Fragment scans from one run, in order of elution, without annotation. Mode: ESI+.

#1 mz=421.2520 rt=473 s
**DOMINANT (above 70% of base peak)** 321.1444
**MAJOR (30-70%)** 146.9832
**MINOR (10-30%)** 203.0435; 221.0550; 322.1460
**TRACE (below 10%)** 341.1756

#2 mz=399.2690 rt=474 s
**DOMINANT (above 70% of base peak)** 199.0738
**MAJOR (30-70%)** 299.1607; 357.1472
**MINOR (10-30%)** 83.0865; 101.0962; 143.0113; 296.2983; 358.1478; 359.1452
**TRACE (below 10%)** 129.0540; 225.0883; 283.2638; 300.1671

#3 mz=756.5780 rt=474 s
**DOMINANT (above 70% of base peak)** 184.0738
**TRACE (below 10%)** 185.0770

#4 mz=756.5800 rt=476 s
**DOMINANT (above 70% of base peak)** 184.0735
**TRACE (below 10%)** 185.0778

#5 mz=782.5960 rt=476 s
**DOMINANT (above 70% of base peak)** 184.0739
**TRACE (below 10%)** 185.0765

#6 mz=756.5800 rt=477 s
**DOMINANT (above 70% of base peak)** 184.0737
**TRACE (below 10%)** 185.0804

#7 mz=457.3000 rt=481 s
**DOMINANT (above 70% of base peak)** 129.0555; 211.1339; 229.1442
**MAJOR (30-70%)** 111.0442
**MINOR (10-30%)** 83.0859; 101.0599; 141.0922; 147.0660; 212.1364; 230.1472; 329.2337; 339.1809; 357.1916; 439.2705

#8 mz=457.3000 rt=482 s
**DOMINANT (above 70% of base peak)** 129.0552; 211.1334; 229.1437
**MAJOR (30-70%)** 111.0441
**MINOR (10-30%)** 83.0860; 139.0397; 141.0913; 147.0666; 193.1223; 212.1375; 230.1484; 329.2325; 339.1805; 439.2720

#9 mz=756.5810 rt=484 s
**DOMINANT (above 70% of base peak)** 184.0746
**TRACE (below 10%)** 185.0776

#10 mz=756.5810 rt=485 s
**DOMINANT (above 70% of base peak)** 184.0737
**TRACE (below 10%)** 185.0776

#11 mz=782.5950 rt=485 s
**DOMINANT (above 70% of base peak)** 184.0740
**TRACE (below 10%)** 185.0763

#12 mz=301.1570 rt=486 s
**DOMINANT (above 70% of base peak)** 91.0574; 165.9777; 212.2386; 240.2334
**MAJOR (30-70%)** 136.9319; 164.9334; 165.9877; 224.1138; 238.9709
**MINOR (10-30%)** 175.0400; 209.9186; 220.9214; 268.2917; 284.7178

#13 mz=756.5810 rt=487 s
**DOMINANT (above 70% of base peak)** 184.0740
**TRACE (below 10%)** 185.0764

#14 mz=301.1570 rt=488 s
**DOMINANT (above 70% of base peak)** 212.2370; 240.2314
**MAJOR (30-70%)** 91.0542; 105.0356; 120.9643; 146.0565; 166.9967; 177.0526; 213.2429; 218.9287; 240.2443; 242.1283; 260.2466; 287.0494

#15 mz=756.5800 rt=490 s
**DOMINANT (above 70% of base peak)** 184.0742
**TRACE (below 10%)** 185.0776

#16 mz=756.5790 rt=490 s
**DOMINANT (above 70% of base peak)** 184.0738
**TRACE (below 10%)** 185.0751

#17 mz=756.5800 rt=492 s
**DOMINANT (above 70% of base peak)** 184.0741
**TRACE (below 10%)** 185.0765

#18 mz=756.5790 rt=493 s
**DOMINANT (above 70% of base peak)** 184.0735
**TRACE (below 10%)** 185.0764

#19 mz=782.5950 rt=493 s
**DOMINANT (above 70% of base peak)** 184.0736
**TRACE (below 10%)** 185.0781

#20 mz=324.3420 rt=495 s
**DOMINANT (above 70% of base peak)** 324.3265
**TRACE (below 10%)** 324.3779

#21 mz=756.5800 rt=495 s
**DOMINANT (above 70% of base peak)** 184.0742
**TRACE (below 10%)** 185.0774

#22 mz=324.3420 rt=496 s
**DOMINANT (above 70% of base peak)** 284.2955
**MAJOR (30-70%)** 284.2190

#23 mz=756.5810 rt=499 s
**DOMINANT (above 70% of base peak)** 184.0739
**TRACE (below 10%)** 185.0772

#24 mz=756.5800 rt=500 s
**DOMINANT (above 70% of base peak)** 184.0738
**TRACE (below 10%)** 185.0796

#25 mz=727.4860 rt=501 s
**DOMINANT (above 70% of base peak)** 89.0597

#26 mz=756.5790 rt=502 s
**DOMINANT (above 70% of base peak)** 184.0739
**TRACE (below 10%)** 185.0766

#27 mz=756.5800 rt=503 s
**DOMINANT (above 70% of base peak)** 184.0738
**TRACE (below 10%)** 185.0768

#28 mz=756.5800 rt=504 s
**DOMINANT (above 70% of base peak)** 184.0743
**TRACE (below 10%)** 185.0755

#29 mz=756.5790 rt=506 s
**DOMINANT (above 70% of base peak)** 184.0740
**TRACE (below 10%)** 185.0760

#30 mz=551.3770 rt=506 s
**DOMINANT (above 70% of base peak)** 133.0872; 371.1611
**MAJOR (30-70%)** 535.4543

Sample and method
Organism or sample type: Camellia sinensis
This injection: material: green tea
Study: Interlaboratory Comparison of Untargeted Mass Spectrometry Data Uncovers Underlying Causes for Variability
